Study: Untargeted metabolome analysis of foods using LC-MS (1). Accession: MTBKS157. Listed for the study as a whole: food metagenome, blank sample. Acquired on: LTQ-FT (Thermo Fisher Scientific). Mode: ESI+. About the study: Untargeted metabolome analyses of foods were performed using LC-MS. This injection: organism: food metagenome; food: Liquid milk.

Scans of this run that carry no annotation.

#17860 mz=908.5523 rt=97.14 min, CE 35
- ion at 329.211, 0.11
- ion at 353.229, 0.05
- ion at 477.169, 0.12
- ion at 653.142, 0.04
- ion at 683.202, 0.04
- ion at 743.324, 0.06
- ion at 787.240, 0.57
- ion at 891.335, 1.00

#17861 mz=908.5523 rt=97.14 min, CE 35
- ion at 330.194, 0.06
- ion at 353.175, 0.08
- ion at 477.373, 0.13
- ion at 521.315, 0.07
- ion at 625.780, 0.06
- ion at 655.186, 0.06
- ion at 656.409, 0.06
- ion at 683.091, 0.05
- ion at 697.818, 0.04
- ion at 742.967, 0.05
- ion at 759.300, 0.05
- ion at 760.219, 0.05
- ion at 787.293, 0.63
- ion at 788.397, 0.43
- ion at 848.365, 0.06
- ion at 891.354, 0.83
- ion at 892.318, 1.00

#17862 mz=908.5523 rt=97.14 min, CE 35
- ion at 330.261, 0.09
- ion at 331.220, 0.04
- ion at 373.378, 0.07
- ion at 477.114, 0.06
- ion at 478.287, 0.16
- ion at 567.544, 0.06
- ion at 625.647, 0.51
- ion at 626.467, 0.09
- ion at 643.501, 0.05
- ion at 700.707, 0.05
- ion at 743.512, 0.05
- ion at 788.340, 0.28
- ion at 789.321, 0.25
- ion at 892.262, 1.00
- ion at 893.283, 0.51

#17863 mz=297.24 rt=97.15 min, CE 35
- ion at 139.011, 0.13
- ion at 196.908, 0.12
- ion at 221.260, 0.04
- ion at 239.066, 0.21
- ion at 279.239, 1.00

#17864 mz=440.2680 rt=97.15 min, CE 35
- ion at 133.068, 0.05
- ion at 143.099, 0.05
- ion at 169.079, 0.04
- ion at 193.039, 0.05
- ion at 214.817, 0.08
- ion at 241.024, 0.05
- ion at 277.067, 0.07
- ion at 281.110, 0.08
- ion at 289.056, 0.07
- ion at 323.297, 0.05
- ion at 339.410, 0.13
- ion at 351.355, 0.09
- ion at 355.161, 0.09
- ion at 357.248, 0.09
- ion at 371.375, 0.05
- ion at 375.176, 0.06
- ion at 381.468, 0.04
- ion at 384.125, 0.09
- ion at 387.216, 0.14
- ion at 390.978, 0.07
- ion at 399.245, 0.06
- ion at 403.957, 0.10
- ion at 404.899, 0.12
- ion at 406.725, 0.11
- ion at 408.043, 0.09
- ion at 409.001, 0.04
- ion at 422.170, 1.00
- ion at 423.231, 0.05

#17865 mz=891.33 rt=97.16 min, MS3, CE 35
- ion at 295.018, 0.06
- ion at 329.288, 0.37
- ion at 332.903, 0.06
- ion at 399.434, 0.06
- ion at 443.107, 0.12
- ion at 461.222, 0.14
- ion at 681.828, 0.15
- ion at 683.422, 0.15
- ion at 699.682, 0.08
- ion at 787.360, 1.00
- ion at 846.814, 0.09

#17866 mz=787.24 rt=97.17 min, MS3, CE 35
- ion at 264.930, 0.19
- ion at 373.105, 0.36
- ion at 403.216, 0.68
- ion at 454.748, 0.31
- ion at 567.389, 1.00
- ion at 579.359, 0.36
- ion at 655.218, 0.48
- ion at 683.264, 0.49
- ion at 779.252, 0.63

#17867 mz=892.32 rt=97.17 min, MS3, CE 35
- ion at 250.970, 0.08
- ion at 265.224, 0.09
- ion at 327.451, 0.11
- ion at 329.150, 0.21
- ion at 330.335, 0.05
- ion at 353.230, 0.14
- ion at 358.591, 0.28
- ion at 373.288, 0.41
- ion at 419.073, 0.07
- ion at 444.907, 0.15
- ion at 463.149, 0.12
- ion at 551.447, 0.04
- ion at 655.219, 0.16
- ion at 699.327, 0.04
- ion at 787.231, 1.00
- ion at 788.547, 0.12
- ion at 847.356, 0.11
- ion at 871.988, 0.15

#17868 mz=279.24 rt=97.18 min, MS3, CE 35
- ion at 80.834, 0.20
- ion at 82.895, 0.16
- ion at 95.024, 0.26
- ion at 97.159, 0.06
- ion at 121.331, 0.22
- ion at 134.800, 0.06
- ion at 149.072, 0.07
- ion at 169.096, 0.57
- ion at 173.199, 0.13
- ion at 183.057, 0.24
- ion at 192.948, 0.06
- ion at 195.134, 0.42
- ion at 203.135, 0.27
- ion at 205.117, 0.10
- ion at 221.035, 1.00
- ion at 232.941, 0.05
- ion at 237.000, 0.06
- ion at 243.203, 0.16
- ion at 251.247, 0.36
- ion at 261.328, 0.66

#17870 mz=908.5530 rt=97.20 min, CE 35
- ion at 329.310, 0.07
- ion at 373.283, 0.05
- ion at 477.339, 0.10
- ion at 521.161, 0.05
- ion at 787.280, 0.60
- ion at 891.270, 1.00

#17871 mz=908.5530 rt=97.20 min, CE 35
- ion at 373.265, 0.05
- ion at 400.906, 0.08
- ion at 441.043, 0.05
- ion at 446.158, 0.06
- ion at 485.780, 0.08
- ion at 573.151, 0.06
- ion at 594.160, 0.06
- ion at 622.337, 0.04
- ion at 654.236, 0.12
- ion at 656.791, 0.07
- ion at 683.489, 0.07
- ion at 716.127, 0.06
- ion at 726.008, 0.07
- ion at 780.396, 0.06
- ion at 784.717, 0.05
- ion at 787.378, 0.63
- ion at 788.456, 0.37
- ion at 847.464, 0.14
- ion at 853.569, 0.11
- ion at 890.889, 0.39
- ion at 891.729, 0.35
- ion at 892.412, 1.00

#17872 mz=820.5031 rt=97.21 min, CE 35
- ion at 329.247, 0.07
- ion at 595.227, 0.05
- ion at 699.326, 0.57
- ion at 803.341, 1.00

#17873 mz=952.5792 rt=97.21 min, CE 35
- ion at 431.245, 0.06
- ion at 441.199, 0.04
- ion at 477.280, 0.08
- ion at 485.412, 0.05
- ion at 521.253, 0.07
- ion at 551.284, 0.06
- ion at 611.695, 0.05
- ion at 727.144, 0.05
- ion at 831.309, 0.42
- ion at 847.273, 0.05
- ion at 935.298, 1.00
- ion at 936.145, 0.06
- ion at 936.777, 0.05

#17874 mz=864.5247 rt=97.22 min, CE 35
- ion at 401.797, 0.04
- ion at 417.033, 0.05
- ion at 418.028, 0.05
- ion at 446.269, 0.05
- ion at 477.255, 0.12
- ion at 478.294, 0.08
- ion at 524.040, 0.09
- ion at 568.097, 0.04
- ion at 640.213, 0.11
- ion at 654.328, 0.08
- ion at 743.693, 0.28
- ion at 744.458, 0.46
- ion at 745.369, 0.25
- ion at 848.345, 1.00
- ion at 849.288, 0.65

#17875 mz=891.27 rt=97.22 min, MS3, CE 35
- ion at 383.092, 0.25
- ion at 397.349, 0.14
- ion at 787.528, 1.00
- ion at 873.595, 0.07

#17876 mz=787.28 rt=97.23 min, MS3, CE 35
- ion at 297.177, 0.07
- ion at 309.698, 0.06
- ion at 548.753, 0.05
- ion at 680.962, 0.09
- ion at 683.295, 1.00
- ion at 769.356, 0.30

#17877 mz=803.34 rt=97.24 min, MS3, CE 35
- ion at 251.224, 0.28
- ion at 329.136, 0.07
- ion at 341.071, 0.07
- ion at 368.626, 0.40
- ion at 373.296, 0.31
- ion at 463.395, 0.08
- ion at 477.233, 0.21
- ion at 507.423, 0.06
- ion at 593.090, 0.05
- ion at 594.770, 0.11
- ion at 655.400, 0.05
- ion at 699.268, 1.00
- ion at 715.268, 0.18

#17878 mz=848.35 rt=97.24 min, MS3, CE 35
- ion at 330.373, 1.00
- ion at 424.946, 0.50
- ion at 744.337, 0.99

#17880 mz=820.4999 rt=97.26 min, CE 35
- ion at 329.379, 0.04
- ion at 595.317, 0.04
- ion at 699.231, 0.57
- ion at 803.294, 1.00

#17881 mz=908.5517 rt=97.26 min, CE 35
- ion at 330.383, 0.20
- ion at 400.485, 0.06
- ion at 433.781, 0.06
- ion at 445.513, 0.07
- ion at 477.468, 0.52
- ion at 478.299, 0.04
- ion at 489.220, 0.05
- ion at 522.246, 0.07
- ion at 524.209, 0.05
- ion at 567.926, 0.10
- ion at 596.351, 0.05
- ion at 611.046, 0.04
- ion at 612.253, 0.04
- ion at 625.744, 0.07
- ion at 697.836, 0.07
- ion at 715.474, 0.06
- ion at 786.100, 0.05
- ion at 787.458, 0.54
- ion at 788.406, 0.32
- ion at 829.613, 0.06
- ion at 847.658, 0.06
- ion at 891.289, 0.97
- ion at 892.356, 1.00

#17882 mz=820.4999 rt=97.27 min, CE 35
- ion at 330.305, 0.05
- ion at 477.253, 0.13
- ion at 697.119, 0.05
- ion at 699.229, 0.44
- ion at 700.331, 0.45
- ion at 803.295, 0.51
- ion at 804.338, 1.00

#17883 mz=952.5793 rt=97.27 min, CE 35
- ion at 307.207, 0.04
- ion at 357.269, 0.08
- ion at 431.046, 0.05
- ion at 441.285, 0.04
- ion at 477.741, 0.09
- ion at 479.240, 0.08
- ion at 489.101, 0.13
- ion at 567.279, 0.11
- ion at 595.307, 0.04
- ion at 608.983, 0.05
- ion at 701.378, 0.07
- ion at 711.343, 0.11
- ion at 727.250, 0.08
- ion at 787.407, 0.07
- ion at 831.423, 0.24
- ion at 871.699, 0.04
- ion at 935.487, 1.00
- ion at 936.737, 0.10

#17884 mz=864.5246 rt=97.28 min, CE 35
- ion at 329.375, 0.07
- ion at 398.387, 0.09
- ion at 418.787, 0.06
- ion at 478.276, 0.07
- ion at 535.253, 0.04
- ion at 549.939, 0.06
- ion at 568.109, 0.04
- ion at 640.319, 0.07
- ion at 701.228, 0.07
- ion at 743.298, 0.07
- ion at 744.317, 0.64
- ion at 745.350, 0.24
- ion at 848.247, 1.00
- ion at 849.112, 0.41
- ion at 849.773, 0.09

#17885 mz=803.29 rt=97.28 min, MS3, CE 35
- ion at 327.223, 0.05
- ion at 476.990, 0.15
- ion at 523.394, 0.06
- ion at 595.151, 0.04
- ion at 699.471, 1.00
- ion at 759.752, 0.14

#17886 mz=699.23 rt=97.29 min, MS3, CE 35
- ion at 224.987, 0.11
- ion at 251.264, 0.09
- ion at 271.157, 0.07
- ion at 278.981, 0.07
- ion at 309.095, 0.04
- ion at 323.240, 0.06
- ion at 373.414, 0.06
- ion at 382.856, 0.08
- ion at 417.166, 0.19
- ion at 445.323, 0.15
- ion at 551.442, 0.21
- ion at 593.202, 0.09
- ion at 595.240, 1.00
- ion at 636.779, 0.22
- ion at 655.423, 0.07

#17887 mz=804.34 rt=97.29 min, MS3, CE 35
- ion at 251.986, 0.04
- ion at 310.114, 0.09
- ion at 313.414, 0.06
- ion at 327.126, 0.05
- ion at 329.269, 0.04
- ion at 339.448, 0.10
- ion at 373.179, 0.08
- ion at 419.967, 0.07
- ion at 446.936, 0.06
- ion at 477.384, 0.11
- ion at 594.603, 0.12
- ion at 596.131, 0.13
- ion at 612.266, 0.09
- ion at 644.841, 0.07
- ion at 699.440, 0.68
- ion at 700.273, 1.00
- ion at 716.329, 0.05

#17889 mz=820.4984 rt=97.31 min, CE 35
- ion at 329.257, 0.06
- ion at 595.290, 0.05
- ion at 699.244, 0.69
- ion at 802.684, 0.05
- ion at 803.287, 1.00

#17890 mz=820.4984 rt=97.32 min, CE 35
- ion at 477.475, 0.05
- ion at 595.252, 0.05
- ion at 596.112, 0.05
- ion at 699.391, 0.44
- ion at 700.398, 0.38
- ion at 759.784, 0.05
- ion at 803.349, 0.54
- ion at 804.389, 1.00

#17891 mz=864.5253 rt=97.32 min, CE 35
- ion at 329.354, 0.05
- ion at 330.244, 0.08
- ion at 402.445, 0.04
- ion at 479.340, 0.07
- ion at 640.392, 0.10
- ion at 641.199, 0.05
- ion at 743.580, 0.13
- ion at 744.358, 0.51
- ion at 745.413, 0.24
- ion at 804.209, 0.04
- ion at 848.288, 1.00
- ion at 849.292, 0.43

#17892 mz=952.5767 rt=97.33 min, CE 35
- ion at 305.122, 0.04
- ion at 329.283, 0.07
- ion at 373.096, 0.07
- ion at 399.447, 0.07
- ion at 431.192, 0.04
- ion at 608.952, 0.05
- ion at 640.622, 0.04
- ion at 653.075, 0.05
- ion at 655.411, 0.05
- ion at 831.331, 0.45
- ion at 934.099, 0.05
- ion at 935.291, 1.00
